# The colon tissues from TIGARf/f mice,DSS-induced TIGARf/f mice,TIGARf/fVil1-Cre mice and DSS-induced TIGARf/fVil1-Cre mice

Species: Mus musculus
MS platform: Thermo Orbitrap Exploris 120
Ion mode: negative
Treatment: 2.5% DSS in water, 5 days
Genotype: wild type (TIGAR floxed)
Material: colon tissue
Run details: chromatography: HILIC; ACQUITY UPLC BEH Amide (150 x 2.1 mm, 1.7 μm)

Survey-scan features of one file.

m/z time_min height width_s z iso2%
392.2419 1.11 2.5e5 1 - -
235.1705 1.11 2.1e5 1 - -
734.4536 1.11 1.6e5 1 - -
443.3559 1.12 7.3e5 1 - -
447.2707 1.12 6.6e5 2 - -
70.3120 1.12 3.4e5 1 - -
93.0207 1.12 3.2e5 8 - -
401.2095 1.12 1.1e6 2 - -
379.2253 1.12 8.1e5 2 - -
129.0557 1.12 7.2e5 3 - -
623.4440 1.12 4.9e5 1 - -
689.4731 1.12 4.7e5 1 - -
261.0438 1.12 4.3e5 2 - -
617.3570 1.12 2.8e5 1 - -
381.2411 1.13 1.1e6 2 - -
348.2514 1.13 1.1e6 2 1 -
377.2358 1.13 9.2e5 2 - -
645.4289 1.13 7.5e5 2 - -
159.0563 1.13 6.7e5 1 - -
75.8087 1.13 6.6e5 1 - -
625.4597 1.13 6.3e5 1 - -
70.8164 1.13 6.3e5 1 - -
711.4545 1.13 6.2e5 2 - -
691.4887 1.13 6.1e5 1 - -
214.0622 1.13 5.4e5 1 - -
399.2177 1.13 5.4e5 3 - -
517.3534 1.13 5.0e5 4 - -
236.0964 1.13 4.9e5 1 - -
467.2389 1.13 4.3e5 2 - -
713.4666 1.13 4.1e5 2 - -
739.5922 1.13 4.0e5 2 - -
913.7236 1.13 3.4e5 1 - -
346.2358 1.13 7.0e5 2 - -
317.1612 1.13 4.3e5 2 - -
294.1797 1.13 2.4e5 3 - -
655.4703 1.14 6.3e5 2 - -
667.4885 1.14 5.0e5 2 - -
470.3231 1.14 4.8e5 5 - -
203.0741 1.14 4.2e5 3 - -
236.1053 1.14 3.3e5 4 - -
